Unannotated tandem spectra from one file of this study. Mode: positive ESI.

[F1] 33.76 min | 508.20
mass | Height
347.088 | 100.0
489.316 | 21.4
426.131 | 20.7
345.378 | 20.4
490.252 | 18.8
417.367 | 14.9
407.279 | 13.7
336.348 | 13.6
426.889 | 9.6
491.259 | 9.0
498.156 | 8.4
471.362 | 7.6
408.417 | 6.5
311.306 | 6.4
379.273 | 6.3
463.290 | 5.6
498.873 | 5.1
310.292 | 4.7
477.453 | 4.5
395.313 | 4.1
462.314 | 4.0
255.218 | 3.7

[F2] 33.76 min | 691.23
mass | Height
510.235 | 100.0
528.289 | 90.0
630.322 | 73.9
509.197 | 39.8
672.295 | 37.1
527.238 | 33.5
511.264 | 25.0
365.239 | 21.1
631.259 | 21.0
529.365 | 20.0
347.164 | 19.9
348.178 | 19.1
629.647 | 18.2
366.216 | 16.9
673.310 | 13.9
570.231 | 11.1
468.224 | 7.1
671.568 | 5.8
349.243 | 4.0
467.224 | 3.7
674.288 | 3.4
367.242 | 3.0

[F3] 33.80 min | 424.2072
mass | Height
407.249 | 100.0
250.145 | 87.5
406.234 | 37.3
232.192 | 32.0
408.333 | 15.6
251.294 | 10.3
371.264 | 8.4
389.296 | 6.5
390.230 | 6.3
233.210 | 4.8
348.288 | 3.0
176.129 | 2.6
372.128 | 2.2

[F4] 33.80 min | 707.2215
mass | Height
687.331 | 100.0
527.231 | 91.4
686.318 | 71.7
362.264 | 62.5
688.356 | 51.4
543.291 | 45.7
363.265 | 39.4
429.162 | 37.1
525.271 | 33.3
588.494 | 30.7
645.366 | 27.1
557.275 | 25.4
533.020 | 24.3
644.611 | 20.2
685.454 | 20.2
589.398 | 19.6
361.389 | 19.0
575.227 | 18.6
587.465 | 18.6
659.494 | 17.4
590.377 | 16.4
668.411 | 15.7

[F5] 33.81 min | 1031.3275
mass | Height
527.280 | 100.0
707.585 | 36.5
970.425 | 35.6
786.383 | 32.4
1012.587 | 29.4
1013.545 | 27.8
868.333 | 19.5
800.483 | 19.0
463.424 | 16.5
594.364 | 16.0
917.627 | 15.7
969.789 | 14.4
971.451 | 13.0
693.610 | 11.7
708.565 | 11.4
787.489 | 10.9
918.574 | 10.8
689.560 | 9.1
1002.530 | 8.6
972.291 | 8.4
958.724 | 8.3
714.635 | 8.2

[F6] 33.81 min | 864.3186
mass | Height
845.316 | 100.0
846.392 | 85.3
819.313 | 31.7
847.287 | 30.2
743.283 | 23.5
802.686 | 21.9
833.233 | 21.1
820.419 | 19.0
827.146 | 17.4
702.348 | 16.8
748.202 | 16.7
773.562 | 15.6
734.420 | 13.8
821.443 | 13.7
818.645 | 12.4
735.479 | 12.1
359.049 | 11.4
623.144 | 10.3
733.491 | 10.1
581.618 | 10.0
701.308 | 10.0
804.332 | 9.4

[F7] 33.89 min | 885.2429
mass | Height
866.421 | 100.0
867.399 | 60.4
865.474 | 50.9
868.352 | 30.2
841.442 | 24.6
755.451 | 22.1
769.474 | 21.6
737.313 | 20.2
839.552 | 18.9
770.359 | 18.5
840.466 | 18.3
768.589 | 16.9
543.280 | 14.1
756.434 | 13.3
738.160 | 12.2
736.349 | 11.6
771.416 | 11.3
712.262 | 10.1
754.407 | 9.9
722.416 | 9.6
691.338 | 9.4
693.462 | 9.3

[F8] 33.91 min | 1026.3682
mass | Height
1007.495 | 100.0
1008.331 | 90.0
1009.409 | 37.0
981.291 | 31.3
982.280 | 28.1
1006.769 | 27.3
897.522 | 26.9
983.621 | 25.0
730.970 | 20.2
965.269 | 19.7
995.047 | 19.2
911.138 | 18.5
894.240 | 17.4
973.746 | 16.9
865.406 | 16.8
851.410 | 13.7
882.037 | 13.6
893.289 | 13.6
877.524 | 13.4
989.428 | 13.3
964.440 | 13.3
880.518 | 12.9

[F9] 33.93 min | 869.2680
mass | Height
807.219 | 100.0
705.138 | 53.0
808.259 | 40.6
847.543 | 39.2
848.425 | 36.7
849.288 | 27.6
850.462 | 18.4
687.288 | 17.5
525.163 | 17.2
822.341 | 15.4
706.160 | 14.6
524.235 | 13.3
738.468 | 13.3
806.120 | 13.1
747.273 | 11.0
734.273 | 11.0
865.626 | 9.7
753.332 | 9.6
737.495 | 9.5
821.248 | 9.0
637.620 | 9.0
543.139 | 8.6

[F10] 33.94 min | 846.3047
mass | Height
828.338 | 100.0
829.280 | 69.0
325.081 | 67.7
827.300 | 50.8
503.273 | 30.0
631.623 | 21.2
802.010 | 19.7
726.189 | 19.3
714.628 | 18.2
487.100 | 15.8
803.058 | 15.6
674.521 | 15.2
725.261 | 15.1
731.426 | 15.1
717.330 | 15.0
729.535 | 14.8
619.167 | 14.5
800.744 | 14.5
830.452 | 14.3
570.149 | 13.6
784.649 | 12.5
810.373 | 12.4

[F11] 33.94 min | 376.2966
mass | Height
357.260 | 100.0
358.197 | 70.3
258.295 | 57.4
260.138 | 45.5
359.166 | 37.5
315.143 | 33.9
118.157 | 32.9
285.095 | 26.7
244.215 | 22.4
230.194 | 19.3
345.383 | 18.1
228.189 | 17.7
331.195 | 16.3
243.290 | 15.6
229.190 | 15.3
340.329 | 14.8
261.165 | 13.9
238.303 | 13.2
140.134 | 12.8
246.228 | 12.2
316.142 | 10.0
353.336 | 9.8

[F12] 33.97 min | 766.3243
mass | Height
747.315 | 100.0
748.350 | 76.2
756.568 | 42.2
721.362 | 38.0
743.267 | 34.2
749.511 | 28.0
735.385 | 25.0
650.598 | 22.5
636.383 | 21.4
534.486 | 20.2
734.255 | 19.2
634.464 | 17.8
705.294 | 17.3
535.429 | 16.6
537.406 | 14.5
722.315 | 14.1
651.602 | 13.6
619.340 | 13.5
649.790 | 13.2
637.437 | 13.0
690.926 | 12.5
683.551 | 12.3

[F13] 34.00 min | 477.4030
mass | Height
387.219 | 100.0
459.311 | 73.0
458.494 | 54.2
460.294 | 27.2
316.248 | 17.7
361.305 | 13.0
405.263 | 13.0
365.215 | 12.6
369.185 | 11.4
305.251 | 11.3
388.120 | 10.8
359.326 | 10.5
467.531 | 9.7
315.253 | 8.9
347.308 | 8.8
348.374 | 8.3
468.206 | 7.2
345.297 | 7.1
330.306 | 6.9
202.221 | 6.6
441.343 | 6.6
434.434 | 6.4

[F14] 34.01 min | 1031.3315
mass | Height
527.216 | 100.0
528.265 | 95.6
1014.597 | 20.2
1015.550 | 14.3
788.529 | 11.9
787.594 | 9.6
708.566 | 9.5
972.361 | 8.0
1016.519 | 7.5
709.531 | 6.9
694.511 | 6.1
529.287 | 5.7
918.714 | 5.6
802.401 | 5.5
870.355 | 5.1
996.375 | 5.0
933.734 | 4.9
786.429 | 4.5
1004.536 | 4.5
707.431 | 4.4
988.749 | 4.3
716.624 | 4.2

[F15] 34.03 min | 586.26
mass | Height
568.279 | 100.0
567.224 | 87.0
569.237 | 83.5
527.202 | 63.5
525.176 | 45.2
423.158 | 38.6
424.237 | 31.6
471.293 | 27.6
542.265 | 25.0
526.135 | 25.0
576.922 | 24.2
541.265 | 23.9
528.154 | 23.0
470.219 | 22.7
321.140 | 20.8
570.333 | 20.1
550.312 | 18.5
457.288 | 18.3
244.117 | 17.9
428.180 | 16.1
466.114 | 15.6
456.264 | 15.4

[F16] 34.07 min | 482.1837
mass | Height
464.327 | 100.0
463.261 | 99.1
319.206 | 51.3
438.335 | 33.7
437.232 | 28.1
465.415 | 27.6
472.294 | 24.0
353.306 | 20.2
368.241 | 19.3
473.027 | 19.1
420.356 | 16.0
354.327 | 15.0
423.180 | 14.9
326.325 | 14.4
369.211 | 14.3
412.382 | 14.2
366.308 | 14.2
367.249 | 13.8
421.255 | 13.4
352.182 | 12.5
350.320 | 12.2
382.422 | 11.6

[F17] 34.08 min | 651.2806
mass | Height
632.311 | 100.0
633.325 | 89.7
634.383 | 36.8
535.283 | 34.9
537.320 | 26.9
606.186 | 26.4
607.321 | 26.3
641.265 | 23.4
503.311 | 23.1
522.159 | 19.8
504.337 | 19.3
531.359 | 18.0
519.321 | 14.7
536.415 | 14.5
551.356 | 14.3
406.090 | 13.5
423.312 | 12.4
521.321 | 12.1
614.227 | 12.1
608.346 | 12.0
592.498 | 10.9
534.341 | 10.6

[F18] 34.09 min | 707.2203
mass | Height
365.153 | 100.0
366.141 | 97.1
690.436 | 82.5
691.350 | 70.2
689.429 | 32.7
593.453 | 28.2
692.398 | 27.4
664.356 | 26.8
594.404 | 19.5
579.440 | 16.7
562.246 | 16.1
665.335 | 15.1
699.287 | 13.8
367.284 | 13.6
700.196 | 13.3
527.317 | 11.5
588.298 | 11.0
587.421 | 10.8
673.506 | 10.4
595.388 | 10.4
648.493 | 10.2
646.539 | 10.2

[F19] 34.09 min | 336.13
mass | Height
317.179 | 100.0
318.200 | 45.2
275.176 | 30.7
199.184 | 26.0
319.270 | 17.9
204.187 | 17.1
291.282 | 14.0
290.275 | 12.7
276.113 | 11.8
289.324 | 11.2
245.172 | 11.2
305.380 | 10.9
255.192 | 8.7
142.182 | 8.3
261.143 | 8.2
263.094 | 7.5
274.322 | 7.1
203.172 | 7.0
237.223 | 6.6
216.179 | 6.5
220.162 | 6.3
307.228 | 6.2

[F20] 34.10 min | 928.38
mass | Height
909.299 | 100.0
910.413 | 67.9
911.377 | 20.7
908.290 | 19.3
884.122 | 18.5
883.296 | 18.3
585.084 | 16.4
891.401 | 16.2
851.461 | 15.0
812.475 | 14.1
898.500 | 12.9
796.419 | 12.6
799.383 | 11.6
912.439 | 10.2
782.155 | 10.2
865.400 | 9.9
798.293 | 9.8
797.391 | 9.5
897.395 | 9.5
866.344 | 9.4
882.317 | 9.3
885.519 | 9.2

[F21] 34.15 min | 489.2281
mass | Height
470.299 | 100.0
471.352 | 80.1
479.173 | 23.1
357.359 | 21.8
472.434 | 20.0
360.341 | 17.8
326.132 | 17.4
341.233 | 14.6
453.326 | 14.6
389.271 | 14.3
444.357 | 14.3
373.299 | 14.1
452.324 | 13.1
342.231 | 12.8
399.358 | 12.7
375.263 | 12.5
480.114 | 12.5
371.446 | 12.2
327.271 | 12.1
261.288 | 11.8
429.253 | 11.8
368.333 | 10.8

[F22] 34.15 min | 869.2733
mass | Height
528.237 | 100.0
527.265 | 68.8
853.405 | 48.1
852.452 | 43.3
851.600 | 24.0
854.318 | 16.0
756.510 | 12.4
826.513 | 11.3
754.498 | 10.1
825.728 | 9.6
742.521 | 8.7
708.419 | 8.0
724.277 | 7.6
834.435 | 7.5
835.451 | 7.4
751.325 | 7.3
827.497 | 7.2
810.352 | 6.9
723.501 | 6.9
755.368 | 6.8
809.723 | 6.6
526.306 | 6.3

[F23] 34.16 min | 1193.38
mass | Height
689.219 | 100.0
1132.254 | 39.8
1133.371 | 27.2
1030.298 | 25.0
1031.307 | 18.6
1134.434 | 15.3
1032.338 | 8.9
1174.307 | 8.0
868.281 | 7.8
1012.503 | 7.5
869.400 | 6.7
687.948 | 5.7
1029.308 | 5.6
1175.359 | 5.5
1072.184 | 5.3
1131.204 | 4.9
867.321 | 4.8
1103.357 | 4.3
1176.314 | 3.8
527.254 | 3.8
850.493 | 3.4
1013.385 | 3.1

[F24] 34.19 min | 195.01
mass | Height
185.913 | 100.0
177.196 | 63.6
167.177 | 46.4
178.133 | 37.4
150.130 | 20.4
165.151 | 17.4
152.164 | 11.5
132.106 | 10.4
86.116 | 9.2
120.115 | 8.4
163.194 | 7.0
124.047 | 6.8
136.865 | 5.0
183.941 | 4.8
182.936 | 4.5
140.134 | 4.2
101.933 | 3.7
135.174 | 3.4
146.051 | 2.8
69.049 | 2.4
128.076 | 2.3

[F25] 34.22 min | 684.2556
mass | Height
668.381 | 100.0
667.319 | 92.0
434.252 | 38.2
669.454 | 23.3
515.390 | 20.4
641.208 | 19.0
571.313 | 18.0
676.503 | 17.5
556.407 | 16.7
554.196 | 16.7
570.328 | 16.4
539.375 | 15.8
538.250 | 15.5
524.301 | 13.6
353.179 | 13.6
469.272 | 13.5
675.769 | 12.5
565.224 | 12.4
624.125 | 11.4
642.427 | 11.0
527.293 | 10.6
553.278 | 10.6

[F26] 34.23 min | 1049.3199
mass | Height
1030.404 | 100.0
1031.421 | 70.0
818.597 | 40.4
804.496 | 39.6
1032.598 | 36.7
544.410 | 35.3
725.554 | 33.8
976.636 | 27.0
709.804 | 26.9
935.680 | 22.9
886.935 | 20.6
803.527 | 19.1
706.580 | 18.1
724.642 | 17.7
545.418 | 17.5
975.464 | 17.0
711.549 | 16.7
805.582 | 15.7
802.427 | 15.7
1018.351 | 14.5
917.619 | 14.5
481.565 | 13.6

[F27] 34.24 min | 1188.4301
mass | Height
1169.491 | 100.0
1171.443 | 78.8
1170.544 | 63.9
1116.306 | 33.0
1105.569 | 32.5
1059.553 | 30.8
1143.821 | 28.4
1097.730 | 27.9
1008.615 | 26.8
684.259 | 23.7
1123.270 | 22.7
1158.342 | 22.3
683.190 | 20.7
1022.309 | 20.0
1042.437 | 19.8
892.664 | 19.3
1013.664 | 17.6
1046.955 | 17.1
973.232 | 16.8
1024.343 | 16.7
1068.023 | 15.5
1056.652 | 15.0

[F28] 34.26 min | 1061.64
mass | Height
816.537 | 100.0
723.447 | 61.6
1042.612 | 49.4
947.648 | 47.9
817.574 | 33.1
709.510 | 31.2
1043.658 | 23.5
988.650 | 18.1
830.492 | 16.7
1032.590 | 15.7
610.482 | 15.4
815.716 | 14.5
818.521 | 13.8
724.494 | 13.3
479.283 | 13.1
948.620 | 12.6
708.474 | 12.6
962.655 | 11.4
831.457 | 10.4
949.713 | 10.4
744.635 | 9.4
745.566 | 9.2

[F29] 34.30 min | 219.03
mass | Height
200.121 | 100.0
201.145 | 64.2
175.192 | 35.3
129.105 | 28.6
148.067 | 13.9
147.065 | 7.7
173.145 | 7.5
182.112 | 5.5
159.193 | 5.2
202.108 | 4.0
176.187 | 3.8
184.239 | 3.3
190.198 | 2.9
158.159 | 2.6
144.184 | 2.5
154.171 | 2.4
74.066 | 2.4
183.216 | 2.3
157.176 | 2.1
118.157 | 2.1

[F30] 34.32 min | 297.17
mass | Height
279.107 | 100.0
226.191 | 98.6
252.223 | 62.8
278.103 | 59.8
237.149 | 58.3
208.190 | 57.9
104.093 | 53.9
140.123 | 46.6
225.152 | 40.1
280.067 | 37.7
253.147 | 35.6
250.101 | 30.4
207.154 | 20.5
266.014 | 16.3
254.169 | 15.9
238.241 | 14.7
209.248 | 13.6
269.871 | 13.4
197.162 | 11.6
182.171 | 11.6
260.104 | 11.5
261.302 | 10.1

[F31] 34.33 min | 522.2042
mass | Height
505.199 | 100.0
506.268 | 76.3
434.273 | 49.5
515.037 | 46.0
353.200 | 45.0
403.205 | 35.0
514.110 | 34.2
443.082 | 31.8
480.399 | 29.9
463.190 | 27.5
466.421 | 25.7
395.275 | 25.2
507.244 | 25.1
180.092 | 22.1
377.321 | 21.5
272.277 | 20.8
408.342 | 20.4
376.343 | 20.1
479.225 | 20.0
181.123 | 19.9
362.159 | 19.3
443.967 | 18.9

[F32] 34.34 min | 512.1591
mass | Height
392.253 | 100.0
452.177 | 79.2
494.251 | 66.3
495.149 | 48.5
493.280 | 33.6
374.114 | 23.6
510.562 | 19.5
468.201 | 18.1
349.288 | 16.5
451.046 | 16.0
305.049 | 15.7
399.274 | 13.2
414.236 | 13.0
348.297 | 12.7
467.217 | 12.5
397.239 | 12.1
393.209 | 11.9
496.196 | 11.5
440.325 | 11.5
469.311 | 11.3
398.349 | 11.1
438.282 | 11.0

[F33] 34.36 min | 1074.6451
mass | Height
831.577 | 100.0
724.468 | 58.7
832.532 | 38.7
962.666 | 36.6
830.733 | 35.9
723.448 | 30.1
1057.567 | 28.9
725.445 | 24.8
1003.629 | 20.4
1058.649 | 19.5
1047.557 | 18.5
963.575 | 16.9
479.326 | 15.3
759.511 | 14.0
1004.673 | 13.4
961.934 | 10.0
480.364 | 9.3
610.432 | 8.5
977.602 | 8.1
611.341 | 8.0
1048.770 | 7.4
734.480 | 7.2

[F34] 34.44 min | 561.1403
mass | Height
542.353 | 100.0
543.280 | 94.6
445.225 | 42.5
544.349 | 37.4
516.341 | 36.0
398.314 | 33.0
440.396 | 29.6
550.822 | 25.0
500.300 | 24.2
461.527 | 22.1
531.583 | 21.5
515.216 | 20.6
498.256 | 19.6
414.260 | 19.6
501.017 | 18.7
552.074 | 18.6
530.160 | 18.0
448.205 | 17.5
413.213 | 17.0
441.324 | 16.3
517.509 | 16.3
390.415 | 16.1

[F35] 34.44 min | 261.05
mass | Height
244.135 | 100.0
243.141 | 98.8
242.122 | 63.1
129.120 | 56.8
217.261 | 27.7
148.147 | 26.2
232.238 | 20.9
201.167 | 19.2
218.214 | 18.8
130.152 | 17.6
147.152 | 16.8
245.248 | 16.7
172.146 | 16.7
226.221 | 16.3
233.247 | 15.5
180.020 | 12.9
252.003 | 11.7
214.133 | 11.7
198.175 | 11.7
189.238 | 11.1
224.025 | 10.2
252.931 | 10.0

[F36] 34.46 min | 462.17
mass | Height
445.188 | 100.0
444.179 | 20.2
443.273 | 11.8
372.250 | 8.1
345.358 | 4.1
418.155 | 3.8
452.717 | 3.6
346.133 | 3.3
446.175 | 3.1
401.178 | 3.0
348.276 | 2.8
329.994 | 2.6
417.328 | 2.4
373.354 | 2.2
426.125 | 2.2
453.553 | 2.1

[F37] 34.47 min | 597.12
mass | Height
578.343 | 100.0
579.349 | 67.5
426.188 | 50.3
587.242 | 43.8
468.317 | 39.6
580.340 | 39.1
425.350 | 37.6
515.328 | 29.3
566.242 | 28.7
552.322 | 24.7
483.263 | 22.8
481.249 | 21.7
467.360 | 20.4
482.315 | 20.1
345.342 | 19.3
516.346 | 19.2
506.472 | 18.2
528.307 | 17.0
553.361 | 16.7
484.291 | 16.4
479.237 | 15.9
352.295 | 15.2

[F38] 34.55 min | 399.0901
mass | Height
380.261 | 100.0
336.371 | 42.3
381.270 | 36.7
382.193 | 19.8
308.060 | 13.4
389.135 | 13.3
354.233 | 12.0
279.248 | 9.3
251.231 | 8.9
283.226 | 8.7
389.972 | 8.4
267.249 | 7.8
362.365 | 7.8
338.291 | 7.5
299.064 | 7.2
301.196 | 6.6
327.304 | 6.4
270.191 | 5.7
285.241 | 5.6
352.362 | 5.3
293.355 | 5.1
363.235 | 5.0

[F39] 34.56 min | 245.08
mass | Height
227.183 | 100.0
226.214 | 67.8
129.146 | 65.6
112.124 | 53.6
228.184 | 42.5
189.139 | 32.6
185.171 | 28.9
200.223 | 23.8
172.218 | 22.0
175.203 | 14.9
209.168 | 14.3
158.161 | 12.5
186.172 | 11.7
72.104 | 10.0
211.171 | 8.6
198.164 | 7.4
184.169 | 6.7
157.020 | 6.7
154.064 | 5.6
208.096 | 5.5
143.012 | 5.2
155.065 | 5.2

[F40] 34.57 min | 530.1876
mass | Height
512.312 | 100.0
349.120 | 85.6
367.248 | 84.1
469.223 | 72.8
511.251 | 59.4
365.095 | 37.1
366.280 | 36.3
347.132 | 32.6
513.282 | 31.1
348.136 | 24.9
350.154 | 19.5
368.242 | 16.7
409.201 | 14.8
468.364 | 13.7
414.345 | 13.4
416.286 | 12.7
520.132 | 10.5
470.220 | 10.4
398.420 | 9.5
410.226 | 9.2
485.306 | 9.1
494.387 | 8.3

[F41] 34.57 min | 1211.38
mass | Height
705.217 | 100.0
706.177 | 86.5
1192.622 | 49.3
707.272 | 47.2
1194.679 | 43.8
1193.402 | 40.6
1011.186 | 32.6
848.827 | 24.9
1028.404 | 22.5
1054.602 | 21.8
1157.996 | 21.6
791.659 | 21.5
868.370 | 21.5
977.763 | 19.4
1181.112 | 18.1
1174.438 | 17.0
715.830 | 16.5
1137.659 | 16.5
781.527 | 15.5
1175.341 | 15.2
1191.935 | 15.0
1095.208 | 14.9

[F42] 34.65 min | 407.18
mass | Height
390.236 | 100.0
372.157 | 21.9
250.210 | 21.7
389.230 | 11.7
391.205 | 11.6
232.206 | 9.5
388.300 | 8.8
348.234 | 6.9
215.111 | 6.8
371.210 | 6.5
233.251 | 5.2
289.232 | 4.8
180.142 | 4.0
347.261 | 3.8
397.980 | 2.6
175.076 | 2.4
140.177 | 2.3
330.198 | 2.2
362.419 | 2.1

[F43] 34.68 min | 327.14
mass | Height
308.156 | 100.0
309.241 | 54.0
310.193 | 26.8
211.081 | 13.7
267.290 | 11.9
283.238 | 11.5
195.087 | 10.1
213.256 | 9.5
226.271 | 9.2
281.271 | 8.7
197.171 | 8.3
179.081 | 8.3
280.214 | 8.3
264.243 | 8.0
237.216 | 7.2
284.190 | 7.1
156.048 | 6.6
166.173 | 6.6
291.184 | 6.4
227.202 | 6.1
266.271 | 6.0
251.268 | 5.7

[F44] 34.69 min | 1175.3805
mass | Height
1013.372 | 100.0
1115.374 | 94.0
995.338 | 55.2
851.301 | 50.3
833.300 | 44.8
671.260 | 32.6
1116.444 | 24.6
689.309 | 20.3
1014.357 | 18.4
509.219 | 15.9
1055.306 | 14.1
953.299 | 12.1
1157.385 | 9.7
996.352 | 8.6
834.467 | 8.0
791.289 | 7.7
852.382 | 7.0
527.277 | 5.7
1158.452 | 3.9
1056.356 | 2.8
1085.483 | 2.6
954.365 | 2.5

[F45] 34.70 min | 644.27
mass | Height
625.247 | 100.0
626.281 | 70.6
627.257 | 41.2
528.336 | 29.1
514.279 | 24.3
599.260 | 20.0
522.785 | 16.0
608.458 | 15.0
515.399 | 14.9
600.375 | 14.6
529.385 | 12.9
512.036 | 12.5
481.149 | 12.3
523.590 | 12.2
497.104 | 12.1
498.218 | 11.8
582.934 | 11.6
524.399 | 11.2
452.165 | 10.9
634.138 | 10.8
496.249 | 10.6
530.246 | 10.2

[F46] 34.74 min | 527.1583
mass | Height
365.127 | 100.0
347.169 | 94.3
467.224 | 52.7
509.161 | 22.1
366.144 | 14.8
348.267 | 11.3
468.269 | 10.7
428.206 | 10.3
510.293 | 6.2
305.167 | 5.4
407.176 | 4.4
203.209 | 4.1
185.164 | 3.7
393.281 | 2.9
429.134 | 2.4
508.161 | 2.1

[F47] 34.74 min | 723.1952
mass | Height
707.357 | 100.0
708.285 | 82.2
706.362 | 50.5
383.244 | 37.6
382.187 | 31.6
681.484 | 29.5
682.383 | 20.8
597.342 | 20.5
690.570 | 19.5
381.196 | 18.8
594.308 | 18.5
609.378 | 17.6
596.381 | 17.4
611.495 | 15.6
554.096 | 15.2
551.460 | 14.1
689.373 | 13.7
579.451 | 12.9
612.374 | 12.7
595.357 | 12.5
605.379 | 12.5
709.433 | 12.4

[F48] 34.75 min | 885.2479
mass | Height
544.295 | 100.0
645.403 | 97.4
868.438 | 81.2
543.177 | 72.6
869.406 | 72.6
870.337 | 60.9
767.438 | 27.7
867.403 | 27.5
842.443 | 24.8
843.479 | 22.7
545.300 | 22.0
757.345 | 18.4
740.520 | 18.3
755.551 | 17.0
646.576 | 15.2
844.491 | 15.1
739.576 | 14.7
382.392 | 14.6
772.451 | 14.6
766.292 | 14.5
771.310 | 14.3
825.522 | 14.1

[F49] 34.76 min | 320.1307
mass | Height
301.145 | 100.0
204.173 | 71.4
302.227 | 68.6
303.283 | 47.1
229.225 | 35.8
261.210 | 27.6
275.185 | 17.4
274.252 | 14.5
259.165 | 12.9
273.174 | 12.7
260.200 | 12.2
304.189 | 11.8
250.210 | 11.5
292.214 | 10.2
248.043 | 9.6
283.187 | 8.3
288.939 | 7.9
277.168 | 7.5
276.225 | 7.4
278.258 | 7.3
293.311 | 7.2
158.173 | 5.3

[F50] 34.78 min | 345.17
mass | Height
327.289 | 100.0
326.198 | 81.4
264.195 | 40.8
328.225 | 40.1
228.100 | 39.6
118.013 | 35.2
255.118 | 34.6
245.154 | 16.7
301.176 | 16.2
299.152 | 15.9
335.944 | 14.8
213.181 | 14.7
298.104 | 14.2
231.147 | 14.1
285.254 | 13.9
300.216 | 12.6
309.253 | 11.1
179.178 | 11.0
270.195 | 10.9
335.115 | 10.9
227.217 | 10.2
215.269 | 9.8

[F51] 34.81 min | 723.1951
mass | Height
381.067 | 100.0
706.372 | 18.3
705.237 | 16.0
704.226 | 11.5
527.286 | 9.7
594.322 | 7.3
679.298 | 6.3
608.301 | 5.2
603.247 | 4.7
528.355 | 4.5
680.404 | 4.4
607.180 | 4.1
688.401 | 3.9
602.292 | 3.9
219.215 | 3.6
577.400 | 3.5
595.317 | 3.4
507.742 | 3.4
609.394 | 3.3
591.276 | 3.1
523.654 | 3.1
543.260 | 3.0

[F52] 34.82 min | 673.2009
mass | Height
510.244 | 100.0
654.313 | 49.2
655.280 | 43.1
656.262 | 35.6
509.224 | 28.7
511.293 | 21.8
557.311 | 19.2
610.346 | 18.7
663.225 | 16.5
628.355 | 16.2
347.242 | 15.1
612.026 | 14.6
526.393 | 13.7
543.388 | 13.6
642.190 | 12.8
451.249 | 12.6
348.189 | 11.7
653.575 | 11.4
444.063 | 11.2
613.199 | 11.1
466.898 | 11.0
541.321 | 10.4

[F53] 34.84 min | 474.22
mass | Height
455.241 | 100.0
456.282 | 73.1
345.204 | 30.5
429.284 | 21.6
465.007 | 19.8
311.140 | 18.0
457.274 | 17.0
414.245 | 16.3
360.392 | 14.5
327.380 | 13.9
358.323 | 12.2
413.147 | 11.5
438.277 | 11.3
347.162 | 11.3
342.118 | 11.2
444.385 | 10.6
464.246 | 10.3
437.175 | 9.5
384.120 | 9.3
341.169 | 8.6
430.328 | 8.6
383.391 | 8.4

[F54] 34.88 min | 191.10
mass | Height
173.129 | 100.0
172.201 | 31.3
174.166 | 20.6
146.112 | 19.0
130.152 | 9.0
147.119 | 5.6
129.047 | 5.4
143.905 | 5.1
131.095 | 3.5
175.030 | 2.9
123.066 | 2.8

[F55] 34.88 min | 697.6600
mass | Height
527.214 | 100.0
678.372 | 30.2
679.356 | 23.3
680.375 | 11.9
549.264 | 7.9
429.225 | 7.8
567.310 | 7.7
550.229 | 7.4
528.356 | 7.4
636.256 | 6.8
652.349 | 6.8
576.219 | 6.4
637.150 | 5.6
563.250 | 5.5
577.227 | 5.2
583.325 | 5.1
535.070 | 4.9
551.231 | 4.7
565.170 | 4.6
531.208 | 4.6
638.204 | 4.5
582.271 | 4.5

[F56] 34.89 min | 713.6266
mass | Height
694.349 | 100.0
695.358 | 85.5
527.337 | 49.8
696.353 | 28.4
592.179 | 27.4
208.001 | 25.0
543.198 | 23.5
597.374 | 23.1
565.155 | 20.3
584.335 | 20.1
593.336 | 17.2
566.242 | 17.1
652.167 | 16.7
612.478 | 13.9
599.254 | 13.8
583.355 | 13.5
598.341 | 13.4
668.339 | 13.2
669.272 | 13.1
468.236 | 12.3
582.396 | 11.7
703.715 | 11.3

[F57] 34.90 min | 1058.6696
mass | Height
814.527 | 100.0
707.518 | 78.9
945.612 | 42.8
463.271 | 36.7
815.554 | 33.1
594.472 | 26.0
742.603 | 24.3
708.608 | 20.9
986.727 | 20.6
1040.763 | 19.9
946.653 | 19.7
391.451 | 18.1
1030.682 | 13.6
481.384 | 10.2
1040.159 | 8.6
987.820 | 8.5
832.544 | 8.3
464.371 | 8.1
1041.791 | 7.6
743.638 | 6.7
671.571 | 6.6
1031.731 | 5.6

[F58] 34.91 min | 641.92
mass | Height
623.313 | 100.0
624.258 | 72.9
622.548 | 33.2
527.339 | 31.7
526.311 | 30.5
597.278 | 29.4
511.267 | 24.9
512.320 | 24.9
513.383 | 23.3
625.278 | 19.5
598.328 | 19.2
479.276 | 16.9
521.238 | 16.3
468.356 | 15.9
581.319 | 15.7
525.320 | 14.2
494.374 | 13.5
510.303 | 13.2
528.267 | 13.2
495.235 | 12.5
605.326 | 11.6
413.456 | 10.6

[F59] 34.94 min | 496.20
mass | Height
477.295 | 100.0
486.399 | 53.2
478.314 | 45.9
380.298 | 16.5
366.233 | 16.4
451.382 | 15.7
367.247 | 15.5
479.286 | 15.2
382.260 | 13.2
435.135 | 12.0
333.285 | 11.8
452.336 | 11.8
438.207 | 11.1
364.260 | 10.7
436.193 | 10.2
450.514 | 10.0
396.309 | 10.0
314.354 | 9.5
465.293 | 9.4
405.177 | 9.4
459.534 | 9.0
354.380 | 8.7

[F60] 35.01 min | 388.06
mass | Height
371.229 | 100.0
270.251 | 93.6
370.194 | 86.5
369.176 | 65.2
297.160 | 63.6
118.089 | 40.8
271.229 | 37.1
274.242 | 37.0
208.152 | 21.0
252.282 | 18.5
298.251 | 18.5
343.124 | 18.0
352.256 | 13.3
175.168 | 12.6
272.260 | 12.3
344.204 | 10.4
345.184 | 9.7
207.155 | 9.7
289.185 | 9.5
331.155 | 9.0
327.226 | 9.0
273.281 | 7.6

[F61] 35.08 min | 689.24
mass | Height
509.262 | 100.0
527.202 | 87.2
629.244 | 67.2
347.186 | 31.0
365.189 | 27.0
671.241 | 26.3
510.351 | 18.2
528.204 | 18.1
630.287 | 16.0
672.279 | 8.8
569.227 | 8.7
467.223 | 8.2
516.586 | 6.3
670.230 | 5.5
517.417 | 4.5
305.180 | 3.1
348.266 | 3.0
366.305 | 2.7
644.080 | 2.4
407.165 | 2.3
570.328 | 2.2

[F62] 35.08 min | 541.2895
mass | Height
522.318 | 100.0
523.244 | 59.1
539.737 | 58.1
379.202 | 44.1
524.265 | 36.6
531.872 | 28.9
411.330 | 28.5
412.274 | 26.3
347.314 | 24.8
420.099 | 24.6
427.311 | 24.4
531.117 | 22.8
425.202 | 21.0
409.278 | 17.6
496.240 | 17.5
497.288 | 16.1
421.200 | 15.2
378.279 | 15.1
426.448 | 15.0
483.382 | 14.8
394.243 | 14.7
441.330 | 14.3

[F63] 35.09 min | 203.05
mass | Height
142.110 | 100.0
185.152 | 22.9
143.177 | 15.3
83.084 | 14.3
158.134 | 12.9
183.129 | 11.4
129.007 | 6.6
157.172 | 6.5
82.071 | 6.3
112.140 | 5.7
113.142 | 4.4
192.180 | 4.3
194.008 | 2.6
193.048 | 2.6
159.207 | 2.3
115.040 | 2.2

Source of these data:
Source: Bacillus
Acquired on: LTQ FT
Preparation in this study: Bacterial colonies on agar sampled directly by nanospray desorption electrospray ionisation (nanoDESI) MS/MS on an LTQ FT instrument.
Study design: Bacterial colonies of many Bacillus and Pseudomonas strains were analysed by nanoDESI MS/MS to build a molecular network of their metabolites. The design compares strains across two genera without treatments.
This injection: method: nanoDESI LTQ FT; material: bacterial colony
Study: MS/MS networking guided analysis of molecule and gene cluster families - Figure 1
